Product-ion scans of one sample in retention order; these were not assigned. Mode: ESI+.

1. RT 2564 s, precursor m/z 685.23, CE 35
MZ|Abund
204.08|33
302.11|30
319.95|17
366.15|100
394.02|25
453.14|14
510.37|12
528.39|15
590.91|11
624.23|25
625.10|18
640.63|14
645.70|11
649.32|21
654.15|10
662.73|18
663.87|16
666.53|59
667.35|85
668.29|34
675.54|9
676.45|8

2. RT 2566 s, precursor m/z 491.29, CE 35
MZ|Abund
265.09|8
360.06|8
378.09|100
446.25|5
463.11|54
473.18|28

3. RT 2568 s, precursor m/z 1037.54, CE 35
MZ|Abund
339.22|12
424.20|11
536.19|10
571.37|29
614.25|11
664.34|19
699.40|47
711.33|27
716.27|14
728.41|27
809.55|19
810.37|43
827.43|11
856.43|10
863.45|10
873.47|17
874.35|32
891.49|48
909.32|25
1002.64|10
1019.45|69
1020.53|100

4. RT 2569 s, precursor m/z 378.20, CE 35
MZ|Abund
237.10|9
264.98|100
333.11|16

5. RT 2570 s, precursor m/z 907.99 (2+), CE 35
MZ|Abund
560.19|5
647.26|7
665.36|4
673.33|5
699.41|8
742.30|13
760.38|28
761.45|4
778.33|13
1037.61|100
1038.61|32
1150.61|7
1237.64|6
1324.68|12
1325.69|5

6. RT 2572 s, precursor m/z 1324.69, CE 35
MZ|Abund
571.27|8
664.33|4
699.35|18
728.38|7
810.47|13
891.46|12
909.39|6
1019.77|11
1020.70|16
1037.55|100
1150.56|11
1160.53|5
1178.56|6
1305.79|5
1306.68|24
1307.63|28

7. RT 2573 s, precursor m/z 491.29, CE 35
MZ|Abund
265.07|9
360.18|9
377.46|12
378.11|100
446.19|5
463.13|58
472.62|6
473.31|28

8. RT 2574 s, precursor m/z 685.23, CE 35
MZ|Abund
309.23|9
345.45|10
425.27|14
453.14|19
510.34|26
511.18|8
527.23|11
528.30|10
571.62|10
590.92|13
606.46|14
624.32|26
625.35|15
641.22|14
649.23|27
650.56|14
655.24|9
656.49|16
666.55|100
667.38|72
668.22|22
675.66|19

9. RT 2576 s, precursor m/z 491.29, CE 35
MZ|Abund
265.01|8
333.09|4
360.16|10
377.39|11
378.10|100
446.24|6
462.54|6
463.19|53
472.55|4
473.23|30

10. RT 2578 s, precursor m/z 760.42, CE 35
MZ|Abund
384.25|11
429.17|12
446.91|19
534.11|9
560.14|38
628.64|7
637.90|8
645.74|9
646.76|10
647.44|15
666.22|13
673.28|18
714.61|8
715.62|13
716.48|12
724.39|13
725.23|11
737.86|14
741.58|48
742.48|100
743.50|14
750.84|10

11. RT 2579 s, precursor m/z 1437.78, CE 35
MZ|Abund
571.38|4
699.33|16
728.36|6
810.48|9
874.41|4
891.36|8
909.39|4
1019.64|11
1020.58|15
1037.57|100
1150.61|7
1237.57|12
1273.71|6
1291.67|5
1324.55|4
1401.66|5
1419.72|27
1420.72|26

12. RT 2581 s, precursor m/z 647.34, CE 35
MZ|Abund
468.33|10
491.78|12
503.20|10
523.85|21
550.56|21
552.74|24
553.45|7
559.47|13
564.42|30
565.07|9
573.53|10
576.28|8
582.56|50
601.03|10
602.10|9
602.97|16
610.99|12
624.84|14
629.26|100
630.48|23
637.90|55
638.85|15

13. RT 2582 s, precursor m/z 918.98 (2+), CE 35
MZ|Abund
730.34|10
772.54|13
787.26|21
800.46|16
896.90|12
897.66|17
900.83|13
901.55|14
1037.58|20
1038.60|10
1042.66|13
1059.59|100
1060.62|46
1172.66|14
1259.65|18
1260.73|12
1329.70|9
1346.74|50
1347.80|33
1459.74|11
1460.77|9
1527.78|10

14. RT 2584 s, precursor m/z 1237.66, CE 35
MZ|Abund
571.23|6
649.52|4
664.30|4
699.32|9
728.41|4
810.54|7
891.56|9
991.49|6
1019.47|7
1020.60|16
1037.55|100
1073.58|7
1090.49|8
1091.53|7
1219.55|12
1220.61|20

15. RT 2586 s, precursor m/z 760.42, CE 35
MZ|Abund
384.25|14
429.04|36
446.63|24
447.43|12
542.61|10
560.04|32
602.17|9
603.38|9
629.36|13
647.31|21
673.21|24
688.09|9
715.40|14
723.33|9
724.45|28
729.73|12
731.18|10
732.22|18
741.64|68
742.43|100
743.23|27
750.83|11

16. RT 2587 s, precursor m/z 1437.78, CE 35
MZ|Abund
571.20|5
642.29|5
664.28|5
699.38|16
728.38|7
810.51|7
891.41|10
909.38|4
1019.54|8
1020.55|16
1037.53|100
1150.76|7
1237.56|12
1291.53|5
1401.55|7
1402.68|4
1419.16|8
1419.91|20
1420.87|22

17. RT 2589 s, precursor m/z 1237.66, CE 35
MZ|Abund
571.37|5
699.36|12
810.48|9
874.28|4
891.47|10
991.44|7
1019.53|8
1020.53|15
1037.57|100
1073.52|8
1090.58|8
1091.58|7
1218.75|5
1219.66|13
1220.63|15

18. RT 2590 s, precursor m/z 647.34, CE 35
MZ|Abund
515.25|12
518.62|14
524.02|22
532.65|14
533.62|19
553.05|25
554.02|11
559.61|38
564.54|69
573.31|17
574.11|11
582.39|84
603.15|21
611.07|12
611.97|12
619.45|14
624.96|28
627.07|14
628.39|34
629.29|100
630.29|57
638.08|82

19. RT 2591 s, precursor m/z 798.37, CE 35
MZ|Abund
669.38|100
753.58|4
770.40|28
779.56|7
780.42|14
781.41|12

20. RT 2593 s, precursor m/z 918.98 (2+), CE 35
MZ|Abund
730.55|12
772.45|11
787.17|21
800.41|13
896.90|20
897.72|10
899.71|9
900.71|28
901.60|16
903.97|11
931.57|10
1037.53|20
1038.56|8
1042.53|11
1059.62|100
1060.63|38
1172.62|15
1259.71|22
1346.68|54
1347.80|24
1459.82|16
1527.76|11

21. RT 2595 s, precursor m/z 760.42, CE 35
MZ|Abund
384.27|9
428.96|16
446.99|19
496.01|6
516.29|5
534.34|5
542.31|8
559.60|5
560.23|17
629.19|11
647.22|15
666.09|7
673.40|13
698.39|4
699.53|6
714.38|5
715.39|6
716.37|5
724.36|20
725.32|7
742.11|100
743.48|11

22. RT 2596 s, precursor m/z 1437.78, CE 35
MZ|Abund
571.20|6
699.39|17
728.40|6
810.40|9
891.54|8
1019.84|8
1020.64|17
1037.50|100
1150.74|8
1237.58|9
1273.48|5
1291.56|5
1402.06|6
1419.72|20
1420.68|24

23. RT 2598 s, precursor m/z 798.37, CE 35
MZ|Abund
669.37|100
753.46|4
770.42|29
779.53|9
780.46|14
781.40|12

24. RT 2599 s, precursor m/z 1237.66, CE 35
MZ|Abund
571.27|6
649.31|5
699.43|8
728.40|4
809.83|5
810.55|6
891.47|10
909.48|4
991.49|7
1019.47|7
1020.52|17
1037.56|100
1073.51|7
1090.61|10
1091.53|8
1218.68|5
1219.73|17
1220.67|14

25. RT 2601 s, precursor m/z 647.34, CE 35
MZ|Abund
515.18|13
524.01|36
532.47|14
533.36|19
534.24|17
552.95|30
555.57|16
559.33|24
560.38|18
564.33|42
565.01|18
573.44|29
582.64|63
602.62|18
603.54|17
611.23|17
624.91|19
627.15|15
628.76|69
629.40|100
630.41|49
638.07|79

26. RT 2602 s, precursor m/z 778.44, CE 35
MZ|Abund
401.24|5
514.26|5
641.91|6
647.47|8
656.09|5
664.02|10
684.04|13
716.55|5
717.38|5
718.87|6
731.59|6
732.42|8
733.29|5
734.17|11
735.14|5
741.63|8
742.35|20
745.72|8
746.64|5
759.45|24
760.42|100
769.27|8

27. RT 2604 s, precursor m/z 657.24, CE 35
MZ|Abund
203.97|51
274.19|18
366.13|88
452.89|9
537.08|10
542.81|14
562.92|31
563.71|10
595.03|10
610.61|11
612.61|18
620.62|20
621.34|19
629.03|10
634.83|13
636.16|17
638.33|46
639.10|100
640.19|12
647.38|20
648.21|11
656.87|12

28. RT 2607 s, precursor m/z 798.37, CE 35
MZ|Abund
669.38|100
753.50|4
770.38|29
779.77|13
780.58|8
781.48|11

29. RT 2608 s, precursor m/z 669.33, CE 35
MZ|Abund
326.36|5
327.26|13
343.19|29
458.24|5
465.57|5
466.26|20
530.24|5
554.31|14
567.60|5
571.46|16
597.40|100
607.40|6
624.46|8
627.61|5
634.33|7
635.38|6
639.33|8
641.45|11
647.05|5
650.30|6
651.28|24
652.32|38

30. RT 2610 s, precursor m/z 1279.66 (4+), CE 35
MZ|Abund
827.58|59
1051.47|52
1076.05|81
1085.06|78
1085.76|40
1149.42|42
1163.38|37
1172.99|33
1177.91|23
1181.79|72
1182.43|100
1195.40|51
1234.77|31
1235.74|26
1260.81|26
1261.76|38
1333.83|27
1352.79|51
1428.54|67
1430.51|51
1531.94|23
1576.86|34

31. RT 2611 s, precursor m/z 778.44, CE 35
MZ|Abund
560.06|5
629.41|5
642.00|5
647.15|9
655.65|5
673.15|10
683.92|8
685.05|6
714.71|6
732.34|5
733.49|4
734.37|7
742.20|35
745.26|6
750.57|5
759.62|25
760.36|100
761.50|6
768.72|7

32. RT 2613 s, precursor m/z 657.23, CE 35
MZ|Abund
204.06|27
274.07|18
292.10|12
366.12|100
453.76|9
543.13|15
554.41|12
562.86|38
564.03|11
585.96|8
597.66|12
612.25|22
613.11|27
620.85|20
636.10|18
637.17|18
638.35|51
639.18|88
639.90|9
647.42|18
648.37|10
649.16|12

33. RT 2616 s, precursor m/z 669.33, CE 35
MZ|Abund
327.13|13
343.20|26
466.29|18
554.46|19
571.41|17
597.38|100
607.33|4
610.40|4
624.39|8
625.34|6
627.42|5
634.43|6
635.35|8
639.36|10
641.34|14
647.05|10
650.20|5
651.30|28
652.38|33

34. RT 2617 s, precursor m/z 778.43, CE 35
MZ|Abund
514.36|6
629.14|5
642.03|6
642.83|4
647.28|10
664.02|8
665.32|4
683.52|5
684.59|8
706.99|4
731.99|6
733.55|6
741.70|4
742.33|33
745.43|6
749.54|7
750.59|6
757.97|6
759.64|42
760.41|100
761.38|8
768.35|6

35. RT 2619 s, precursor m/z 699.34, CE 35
MZ|Abund
262.09|31
310.21|32
362.18|18
389.07|45
390.19|15
406.10|19
407.12|37
420.16|14
424.30|46
463.19|15
491.15|58
508.06|100
525.34|17
535.42|32
536.24|59
553.23|95
554.37|47
571.30|54
664.40|49
680.63|66
681.40|83
682.34|87

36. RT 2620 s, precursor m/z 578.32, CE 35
MZ|Abund
201.16|5
265.08|8
314.19|19
360.22|5
378.20|7
390.10|9
446.98|32
464.51|8
465.20|29
532.33|5
533.33|11
534.37|7
541.53|5
542.22|58
550.24|23
559.50|22
560.24|100
561.29|8

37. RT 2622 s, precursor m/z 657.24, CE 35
MZ|Abund
203.99|23
274.06|15
292.18|9
366.17|62
520.68|14
542.02|9
543.07|12
562.85|22
563.75|11
611.10|14
612.22|10
620.55|15
621.39|13
628.03|8
629.49|11
635.97|8
636.98|9
638.57|100
639.47|45
640.30|9
647.76|23
648.86|12

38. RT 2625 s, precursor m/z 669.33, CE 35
MZ|Abund
315.28|5
326.33|4
327.29|10
343.19|27
466.15|19
553.45|6
554.37|12
567.56|4
571.41|19
574.92|4
597.40|100
624.52|9
625.41|4
627.35|5
634.45|6
635.34|6
639.43|10
641.34|12
646.92|8
650.35|8
651.29|18
652.33|37

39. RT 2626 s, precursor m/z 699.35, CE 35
MZ|Abund
310.15|29
362.22|17
389.13|31
390.24|17
406.09|17
407.08|27
424.25|36
465.23|14
491.22|32
507.62|17
508.23|61
525.17|18
535.29|13
536.18|60
553.26|82
554.30|37
571.42|42
647.34|13
664.35|42
680.45|26
681.29|100
682.36|62

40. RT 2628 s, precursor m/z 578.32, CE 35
MZ|Abund
201.16|6
237.12|5
265.10|8
314.21|16
333.82|5
360.21|6
377.94|5
390.14|7
447.06|26
465.12|38
483.89|7
484.97|5
516.15|4
532.00|7
532.88|8
533.65|7
534.40|11
542.21|67
550.21|20
558.23|4
559.60|30
560.29|100

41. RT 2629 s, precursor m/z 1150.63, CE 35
MZ|Abund
571.25|10
614.40|12
664.46|9
699.37|43
711.41|11
809.30|10
810.42|38
824.43|9
827.60|11
841.34|24
891.40|15
940.58|23
986.67|13
1004.52|29
1022.50|15
1037.51|45
1105.42|9
1115.56|11
1122.82|13
1131.78|23
1132.63|91
1133.60|100

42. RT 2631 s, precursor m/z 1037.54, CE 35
MZ|Abund
467.24|10
553.23|10
571.33|29
614.42|16
664.35|20
682.41|10
699.35|43
710.51|11
711.48|27
716.34|14
728.36|27
809.41|14
810.42|46
827.42|11
856.40|10
873.55|20
874.46|27
891.49|52
909.39|20
1002.58|13
1019.57|62
1020.52|100

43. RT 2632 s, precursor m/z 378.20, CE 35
MZ|Abund
237.15|9
264.97|100
333.07|16
360.06|4

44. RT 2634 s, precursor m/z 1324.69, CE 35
MZ|Abund
571.33|8
664.32|4
699.39|15
728.40|4
809.71|4
810.54|9
891.42|9
1019.44|8
1020.47|18
1037.56|100
1150.58|10
1160.56|6
1178.47|8
1288.89|5
1294.82|4
1305.59|7
1306.72|25
1307.67|29

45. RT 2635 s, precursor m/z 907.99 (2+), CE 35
MZ|Abund
560.09|6
647.26|5
673.13|5
699.33|7
742.35|8
760.29|24
778.37|11
890.21|7
1037.58|100
1150.58|7
1237.61|6
1324.70|14

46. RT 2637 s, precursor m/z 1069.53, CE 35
MZ|Abund
669.46|33
798.50|9
954.53|4
980.68|7
997.52|17
998.60|14
1023.53|6
1024.86|12
1025.56|57
1039.58|4
1041.62|100
1050.69|14
1051.58|46
1052.56|14

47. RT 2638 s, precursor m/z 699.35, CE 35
MZ|Abund
310.14|31
362.23|11
389.14|38
390.16|11
406.06|14
407.22|39
424.21|34
491.06|39
508.14|81
525.23|18
535.53|21
536.39|59
553.28|65
554.30|36
571.31|52
584.93|13
604.93|15
662.93|18
664.38|48
680.46|25
681.31|100
682.47|56

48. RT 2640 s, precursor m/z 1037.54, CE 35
MZ|Abund
339.16|11
467.27|11
553.29|11
571.42|30
614.33|16
664.32|22
699.33|47
711.41|31
716.22|16
728.38|23
809.33|14
810.38|52
827.40|12
856.37|11
873.46|19
874.43|35
891.46|58
909.46|24
950.51|12
1018.97|16
1019.76|71
1020.62|100

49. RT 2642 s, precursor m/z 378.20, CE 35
MZ|Abund
237.16|9
264.98|100
333.08|16
360.13|5

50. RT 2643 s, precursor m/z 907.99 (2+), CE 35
MZ|Abund
560.32|5
647.30|5
673.31|4
699.43|7
742.27|11
760.32|24
778.41|9
889.25|5
890.22|6
1037.55|100
1150.67|7
1237.65|6
1324.78|13

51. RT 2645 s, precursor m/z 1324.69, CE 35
MZ|Abund
571.24|7
642.21|6
699.39|17
728.44|6
810.53|11
827.52|4
883.46|4
891.56|8
909.59|4
1019.56|6
1020.55|18
1037.52|100
1143.60|4
1150.68|14
1160.47|7
1178.51|7
1294.72|5
1305.92|8
1306.75|20
1307.77|26

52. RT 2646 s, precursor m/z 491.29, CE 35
MZ|Abund
262.16|6
264.92|7
343.20|4
360.13|13
376.89|5
378.15|100
396.93|4
403.16|4
426.28|5
446.24|9
447.14|9
455.09|6
462.60|12
463.26|34
472.44|8
473.14|59
474.17|6
476.86|5
481.84|9

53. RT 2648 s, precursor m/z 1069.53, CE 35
MZ|Abund
669.40|33
798.51|5
897.64|4
954.55|6
980.53|10
997.60|18
998.59|14
1007.77|4
1011.60|5
1023.62|6
1024.90|6
1025.61|71
1039.58|4
1041.02|9
1041.62|100
1050.56|14
1051.56|64
1052.58|17

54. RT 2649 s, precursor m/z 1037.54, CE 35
MZ|Abund
467.23|9
536.11|11
571.36|29
614.40|18
642.41|10
664.40|15
699.39|42
710.49|9
711.39|28
716.22|15
728.43|26
809.46|16
810.44|48
856.58|9
873.38|16
874.35|31
891.45|53
909.49|23
940.55|9
1002.55|13
1019.45|75
1020.53|100

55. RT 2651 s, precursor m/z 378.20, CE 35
MZ|Abund
237.08|8
264.95|100
333.21|14
360.05|5

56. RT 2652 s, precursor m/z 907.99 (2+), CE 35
MZ|Abund
560.13|7
629.17|6
647.20|7
665.31|4
673.24|7
699.41|8
742.23|13
760.31|30
761.36|6
778.30|15
889.87|7
1037.59|100
1038.59|38
1150.70|7
1237.71|6
1324.61|13
1325.62|5

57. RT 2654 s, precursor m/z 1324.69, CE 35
MZ|Abund
571.36|7
614.28|5
642.30|5
664.41|4
699.41|16
728.39|7
809.50|6
810.42|9
891.50|11
1019.69|7
1020.56|15
1037.53|100
1150.57|11
1160.37|5
1178.48|9
1294.73|6
1305.79|9
1306.70|22
1307.59|26

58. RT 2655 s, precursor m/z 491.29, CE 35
MZ|Abund
262.24|6
265.21|7
277.04|4
343.18|5
359.58|4
360.29|13
378.02|100
445.30|5
446.24|8
447.07|7
462.57|10
463.24|47
472.61|26
473.21|55
473.94|13
482.07|12

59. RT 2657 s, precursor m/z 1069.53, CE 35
MZ|Abund
669.38|31
798.44|5
940.37|4
954.55|10
980.53|8
997.54|17
998.56|15
1023.48|6
1025.54|71
1041.54|100
1050.84|9
1051.61|55
1052.68|14

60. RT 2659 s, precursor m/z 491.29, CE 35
MZ|Abund
262.18|6
265.14|12
276.96|7
343.36|9
360.12|19
377.57|35
378.18|100
396.95|9
403.09|7
419.16|6
426.47|6
445.16|6
446.28|12
447.28|11
454.90|13
462.28|6
463.14|72
472.57|28
473.18|75
474.06|15
476.97|5
482.11|18

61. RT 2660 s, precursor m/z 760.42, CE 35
MZ|Abund
429.05|9
446.94|23
559.55|8
560.26|35
629.09|14
646.11|8
647.32|22
666.13|14
672.74|15
673.40|31
700.86|10
714.15|9
715.24|7
721.75|7
723.85|20
724.57|10
732.00|13
732.64|7
740.14|7
741.61|43
742.35|100
743.44|12

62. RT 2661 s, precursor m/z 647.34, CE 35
MZ|Abund
420.96|8
510.88|6
516.50|7
533.32|9
534.16|36
553.12|10
559.37|11
560.30|7
564.44|12
573.29|6
582.42|6
583.03|5
600.75|7
601.50|5
603.11|6
611.08|20
612.17|6
619.35|5
629.06|100
630.22|24
637.82|14
638.54|8

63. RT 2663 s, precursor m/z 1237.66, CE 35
MZ|Abund
571.45|7
648.35|8
649.46|6
699.43|8
761.44|8
810.36|7
860.45|6
891.45|7
991.49|15
992.46|7
1006.53|6
1019.52|6
1020.55|18
1037.52|100
1073.55|12
1090.51|25
1091.59|14
1192.62|9
1193.65|7
1218.58|9
1219.56|26
1220.65|17

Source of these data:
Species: Homo sapiens
Instrument: Thermo LTQ XL
Run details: treatment: exercise on treadmill; method: gel loaded with 175ug_Peptide; fraction: gel slice 6; material: sweat; chromatography: Reversed phase; Easy-Spray PepMap 50µm x 150µm, 100Å, 2µm
Study: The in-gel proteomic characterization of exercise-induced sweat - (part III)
